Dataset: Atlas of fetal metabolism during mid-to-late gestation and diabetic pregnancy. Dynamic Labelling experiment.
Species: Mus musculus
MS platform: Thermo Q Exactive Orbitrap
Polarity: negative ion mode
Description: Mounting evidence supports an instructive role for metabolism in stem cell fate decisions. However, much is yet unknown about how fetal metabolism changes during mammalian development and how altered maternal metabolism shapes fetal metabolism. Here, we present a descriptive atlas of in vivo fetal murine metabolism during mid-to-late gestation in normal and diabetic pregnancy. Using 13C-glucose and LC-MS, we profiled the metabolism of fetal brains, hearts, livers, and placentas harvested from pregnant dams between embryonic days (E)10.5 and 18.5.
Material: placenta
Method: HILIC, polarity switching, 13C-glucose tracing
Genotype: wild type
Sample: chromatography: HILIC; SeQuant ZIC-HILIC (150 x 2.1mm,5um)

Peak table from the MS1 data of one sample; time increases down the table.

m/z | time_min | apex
306.9717 | 23.94 | 4.4e4
308.9720 | 23.94 | 3.0e4
152.0373 | 23.94 | 1.4e4
441.8703 | 23.94 | 1.3e4
462.9953 | 23.94 | 1.3e4
309.1712 | 23.94 | 9.1e3
196.0642 | 23.94 | 9.1e3
168.0652 | 23.94 | 7.6e3
387.0186 | 24.00 | 8.5e3
124.0060 | 24.06 | 3.0e4
483.8813 | 24.06 | 1.1e4
103.0023 | 24.06 | 8.1e3
187.1328 | 24.06 | 7.9e3
239.1287 | 24.06 | 7.8e3
440.8710 | 24.11 | 3.9e4
439.8746 | 24.11 | 1.9e4
573.9810 | 24.16 | 8.7e3
484.8346 | 24.16 | 7.8e3
166.0457 | 24.22 | 2.1e4
540.8295 | 24.22 | 1.2e4
82.9596 | 24.22 | 8.0e3
318.8869 | 24.22 | 7.7e3
171.0762 | 24.22 | 7.3e3
405.9043 | 24.27 | 7.9e3
135.0549 | 24.33 | 8.9e3
544.8443 | 24.33 | 8.6e3
108.0553 | 24.33 | 7.9e3
480.8634 | 24.39 | 1.0e4
186.0767 | 24.39 | 9.0e3
175.0611 | 24.44 | 1.0e4
222.1570 | 24.44 | 9.6e3
172.1046 | 24.44 | 8.5e3
198.0767 | 24.44 | 8.2e3
323.9129 | 24.44 | 8.1e3
123.0186 | 24.44 | 7.6e3
137.0594 | 24.44 | 7.5e3
167.0701 | 24.50 | 8.8e3
381.9039 | 24.55 | 1.3e4
303.9270 | 24.55 | 1.0e4
300.9096 | 24.55 | 8.7e3
133.0394 | 24.55 | 8.5e3
183.1378 | 24.55 | 7.7e3
139.0499 | 24.55 | 7.7e3
155.0894 | 24.61 | 8.2e3
345.9376 | 24.61 | 7.9e3
312.1713 | 24.66 | 1.0e4
424.9114 | 24.72 | 9.4e3
145.0857 | 24.72 | 7.4e3
346.9340 | 24.94 | 9.3e3
146.9861 | 24.94 | 8.0e3
356.1705 | 24.99 | 8.3e3
168.0652 | 24.99 | 7.5e3
166.0459 | 25.05 | 2.2e4
418.1859 | 25.05 | 7.9e3
514.0141 | 25.16 | 8.7e3
506.8593 | 25.22 | 7.5e3
130.0941 | 25.22 | 7.4e3
173.1171 | 25.27 | 8.0e3
211.0601 | 25.27 | 8.0e3
239.1287 | 25.27 | 7.6e3
240.0869 | 25.27 | 7.3e3
214.0701 | 25.33 | 7.7e3
316.1392 | 25.50 | 7.8e3
127.0136 | 25.50 | 7.5e3
241.1801 | 25.50 | 7.4e3
100.0026 | 25.60 | 8.0e3
562.8123 | 25.71 | 8.2e3
251.1645 | 25.77 | 7.4e3
394.1527 | 25.83 | 8.4e3
382.2055 | 25.88 | 1.1e4
188.0917 | 25.94 | 7.6e3
175.0609 | 26.00 | 8.8e3
133.0393 | 26.00 | 8.1e3
323.9129 | 26.05 | 7.4e3
167.0525 | 26.27 | 1.9e4
237.0759 | 26.27 | 9.0e3
357.8830 | 26.27 | 8.4e3
199.0058 | 26.39 | 7.5e3
167.0525 | 26.55 | 2.0e4
114.9348 | 26.61 | 3.9e4
144.0554 | 26.61 | 8.2e3
147.0664 | 26.61 | 8.1e3
480.8634 | 26.72 | 7.4e3
159.1013 | 26.83 | 8.2e3
166.0646 | 26.83 | 8.1e3
114.9348 | 26.94 | 3.7e4
259.1058 | 27.17 | 8.2e3
114.9348 | 27.38 | 3.6e4
167.0525 | 27.38 | 2.1e4
162.0659 | 27.44 | 9.2e3
146.0711 | 27.44 | 8.4e3
356.1003 | 27.44 | 7.5e3
240.0870 | 27.55 | 7.4e3
167.0525 | 27.61 | 2.3e4
